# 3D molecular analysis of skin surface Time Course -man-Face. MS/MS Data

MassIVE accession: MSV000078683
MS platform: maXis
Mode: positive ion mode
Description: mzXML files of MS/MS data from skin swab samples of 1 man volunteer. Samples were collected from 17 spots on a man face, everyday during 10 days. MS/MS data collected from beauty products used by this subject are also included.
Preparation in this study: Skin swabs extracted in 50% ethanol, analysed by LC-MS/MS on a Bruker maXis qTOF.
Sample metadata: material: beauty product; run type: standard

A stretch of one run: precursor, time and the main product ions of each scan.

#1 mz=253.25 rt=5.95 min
82.46/43, 129.33/57, 135.13/21, 153.20/23, 155.14/26, 205.08/36, 253.13/47, 253.21/100, 253.37/11

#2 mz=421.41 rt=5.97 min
123.12/6, 126.05/4, 158.29/7, 162.77/5, 171.10/5, 176.18/4, 200.70/5, 230.47/5, 239.26/5, 264.01/5, 296.30/5, 298.30/5, 301.20/5, 317.57/4, 318.28/5, 319.27/5, 328.17/7, 349.84/5, 355.15/32, 363.33/9, 373.17/7, 379.74/5, 385.15/5, 401.14/6, 401.24/5, 418.82/6, 419.34/5, 421.34/100

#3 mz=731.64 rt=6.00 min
125.39/11, 126.05/9, 147.62/7, 253.21/8, 296.30/22, 306.86/8, 310.90/11, 312.52/9, 316.23/10, 318.29/12, 320.28/10, 355.16/7, 363.34/17, 364.34/7, 365.34/8, 367.14/8, 412.63/10, 421.34/100, 422.34/30, 423.38/10, 436.54/7, 460.68/9, 468.87/8, 469.40/8, 530.85/6, 595.11/12, 599.13/6, 728.82/16

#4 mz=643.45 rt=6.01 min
142.94/24, 179.27/29, 226.96/38, 243.16/28, 253.21/100, 273.12/22, 333.17/49, 337.37/40, 355.15/31, 356.15/8, 367.15/28, 439.31/29, 470.87/21, 491.11/7, 491.70/30, 492.20/21, 500.77/15, 501.21/15, 511.30/24, 569.47/4, 603.34/17, 624.22/26, 641.30/17, 641.36/27, 643.29/22

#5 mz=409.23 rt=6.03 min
136.98/46, 225.15/46, 241.07/58, 242.16/43, 303.15/30, 304.16/31, 349.14/54, 367.15/100, 369.15/43, 371.19/43, 372.16/34, 385.87/48, 409.17/34

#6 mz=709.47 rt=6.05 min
107.07/11, 222.59/14, 225.35/8, 309.17/10, 319.22/16, 334.16/9, 338.74/14, 347.60/10, 355.21/13, 356.21/8, 372.22/14, 388.82/15, 399.18/100, 399.27/12, 400.18/34, 401.19/28, 491.14/9, 518.22/11, 551.51/11, 561.39/12, 577.15/12, 621.16/15, 629.39/15, 630.40/11, 688.12/12, 706.37/9, 709.34/13, 709.73/11

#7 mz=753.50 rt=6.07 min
142.94/6, 399.18/100, 400.19/20, 401.18/6, 673.43/14, 675.43/6

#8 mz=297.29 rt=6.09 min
166.02/8, 178.99/25, 183.15/20, 213.12/26, 239.62/21, 257.15/18, 257.25/43, 257.29/22, 258.25/21, 275.27/6, 294.76/6, 295.22/16, 297.02/18, 297.24/100, 297.30/19, 297.57/12

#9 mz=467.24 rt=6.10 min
125.68/7, 167.93/7, 224.19/10, 256.31/13, 311.13/9, 319.22/11, 320.23/11, 330.39/9, 342.51/10, 351.64/8, 355.21/13, 384.73/5, 391.22/8, 399.18/100, 399.40/10, 399.55/6, 400.18/12, 401.18/11, 402.50/8, 407.35/7, 417.18/11, 417.76/11, 449.26/9, 452.13/8, 465.17/20, 467.17/11

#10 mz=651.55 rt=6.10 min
110.03/34, 126.52/24, 137.37/31, 142.94/33, 144.87/24, 220.20/19, 279.13/28, 287.19/26, 297.24/100, 298.24/29, 309.12/22, 337.09/21, 377.20/27, 399.18/20, 400.18/27, 412.17/19, 443.21/22, 462.16/13, 484.21/15, 508.17/9, 510.16/13, 535.18/26, 574.35/13, 574.44/29, 581.18/34, 648.36/11, 649.33/24, 651.33/23

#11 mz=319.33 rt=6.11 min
83.56/25, 97.60/26, 105.37/31, 133.09/48, 135.06/24, 151.10/100, 182.49/21, 183.91/31, 213.22/29, 262.71/19, 281.00/13, 319.23/44, 319.28/51, 319.30/49

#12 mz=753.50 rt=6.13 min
142.95/5, 175.25/5, 193.81/5, 297.51/7, 319.22/6, 337.21/5, 357.23/5, 358.24/5, 363.25/6, 375.24/7, 381.14/6, 391.53/6, 398.30/6, 399.18/100, 400.18/21, 400.22/6, 401.18/15, 401.21/5, 430.93/5, 443.21/30, 444.25/6, 444.56/5, 459.18/7, 487.21/5, 505.18/6, 673.42/24, 674.43/16, 675.43/6
